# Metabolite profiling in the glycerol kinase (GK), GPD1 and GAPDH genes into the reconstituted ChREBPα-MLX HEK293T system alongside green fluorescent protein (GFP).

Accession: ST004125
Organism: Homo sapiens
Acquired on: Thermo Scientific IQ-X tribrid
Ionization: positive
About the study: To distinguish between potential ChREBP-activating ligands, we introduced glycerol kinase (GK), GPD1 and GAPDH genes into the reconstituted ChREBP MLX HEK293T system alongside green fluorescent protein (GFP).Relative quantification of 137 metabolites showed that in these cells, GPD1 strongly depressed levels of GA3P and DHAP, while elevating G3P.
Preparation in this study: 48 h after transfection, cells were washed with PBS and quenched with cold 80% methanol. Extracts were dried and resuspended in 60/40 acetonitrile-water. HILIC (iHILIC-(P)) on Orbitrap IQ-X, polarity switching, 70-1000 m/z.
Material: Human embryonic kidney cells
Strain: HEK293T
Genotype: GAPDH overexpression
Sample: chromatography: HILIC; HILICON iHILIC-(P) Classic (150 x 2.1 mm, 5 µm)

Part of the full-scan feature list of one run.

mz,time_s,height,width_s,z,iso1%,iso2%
233.063,426,2.1e5,6,-,-,-
342.167,426,2.0e5,12,1,18,-
400.256,426,1.4e5,8,-,-,-
209.069,426,1.1e5,8,-,-,-
359.230,426,9.7e4,9,-,-,-
157.097,426,9.5e4,9,-,-,-
302.135,426,9.5e4,11,-,-,-
228.110,426,8.4e4,14,-,-,-
346.048,426,8.3e4,12,-,-,-
174.088,426,7.9e4,8,-,-,-
228.038,426,7.4e4,6,-,-,-
406.133,426,7.2e4,6,-,-,-
341.219,426,7.1e4,12,-,-,-
344.147,426,6.7e4,6,-,-,-
226.181,426,5.9e4,12,-,-,-
310.107,426,5.1e4,8,-,-,-
280.097,426,4.3e4,14,-,-,-
97.029,426,4.2e4,9,-,-,-
102.128,428,5.7e5,21,-,-,-
234.077,428,3.2e5,8,-,-,-
389.215,428,3.0e5,9,1,18,-
266.056,428,2.9e5,9,-,-,-
218.114,428,1.8e5,14,-,-,-
100.112,428,1.5e5,15,-,-,-
168.066,428,1.4e5,17,-,-,-
230.122,428,1.3e5,14,-,-,-
199.624,428,1.2e5,12,2,22,-
273.108,428,1.1e5,11,-,-,-
320.092,428,9.8e4,14,-,-,-
150.055,428,9.1e4,14,-,-,-
539.331,428,9.1e4,11,-,-,-
228.113,428,9.0e4,14,-,-,-
270.169,428,8.3e4,9,-,-,-
407.077,428,6.9e4,9,-,-,-
167.082,428,6.7e4,15,-,-,-
300.120,428,5.2e4,12,-,-,-
101.060,428,5.1e4,8,-,-,-
369.225,428,4.9e4,18,-,-,-
373.173,428,4.7e4,11,-,-,-
277.095,428,4.1e4,8,-,-,-
200.184,428,3.9e4,15,-,-,-
291.119,429,4.4e5,11,1,15,-
290.081,429,3.5e5,9,1,13,-
177.069,429,2.6e5,8,-,-,-
313.115,429,2.5e5,8,-,-,-
288.167,429,1.6e5,8,-,-,-
148.043,429,1.5e5,8,-,-,-
310.036,429,1.4e5,8,-,-,-
351.069,429,1.3e5,8,-,-,-
513.131,429,1.3e5,9,-,-,-
198.088,429,1.2e5,8,-,-,-
261.156,429,1.0e5,6,-,-,-
239.070,429,1.0e5,9,-,-,-
294.062,429,9.8e4,6,-,-,-
304.151,429,7.1e4,9,-,-,-
101.071,429,5.4e4,14,-,-,-
231.044,429,5.1e4,6,-,-,-
116.066,429,4.8e4,9,-,-,-
273.054,429,4.6e4,6,-,-,-
188.129,429,4.2e4,9,-,-,-
276.156,429,4.2e4,6,-,-,-
191.103,431,3.9e5,8,-,-,-
250.086,431,3.4e5,8,-,-,-
309.109,431,8.0e4,8,-,-,-
309.147,431,8.0e4,6,-,-,-
362.168,431,5.6e4,6,-,-,-
254.070,431,4.3e4,8,-,-,-
230.150,431,4.2e4,6,-,-,-
219.098,432,5.5e5,8,-,-,-
130.050,432,3.4e5,9,-,-,-
88.112,432,3.2e5,15,-,-,-
276.049,432,3.2e5,6,-,-,-
192.040,432,2.7e5,6,-,-,-
321.123,432,2.4e5,15,1,11,-
810.134,432,2.3e5,8,1,30,18
203.139,432,2.2e5,8,1,11,-
260.074,432,1.8e5,6,-,-,-
74.097,432,1.5e5,20,-,-,-
433.205,432,1.3e5,8,-,-,-
327.131,432,1.2e5,8,-,-,-
288.119,432,9.3e4,11,-,-,-
385.173,432,9.2e4,14,-,-,-
189.087,432,8.9e4,8,-,-,-
170.048,432,8.2e4,6,-,-,-
132.058,432,7.5e4,6,-,-,-
398.241,432,6.6e4,12,-,-,-
77.282,432,6.2e4,9,-,-,-
497.179,432,5.7e4,6,-,-,-
413.104,432,5.7e4,6,-,-,-
210.012,432,5.0e4,6,-,-,-
196.082,432,4.7e4,8,-,-,-
480.257,432,4.7e4,6,-,-,-
77.283,432,4.4e4,9,-,-,-
117.102,432,4.3e4,11,-,-,-
165.114,432,4.2e4,12,-,-,-
120.102,432,3.9e4,9,-,-,-
114.055,434,2.2e5,11,-,-,-
255.065,434,1.3e5,6,-,-,-
399.076,434,1.3e5,6,-,-,-
381.146,434,1.2e5,6,-,-,-
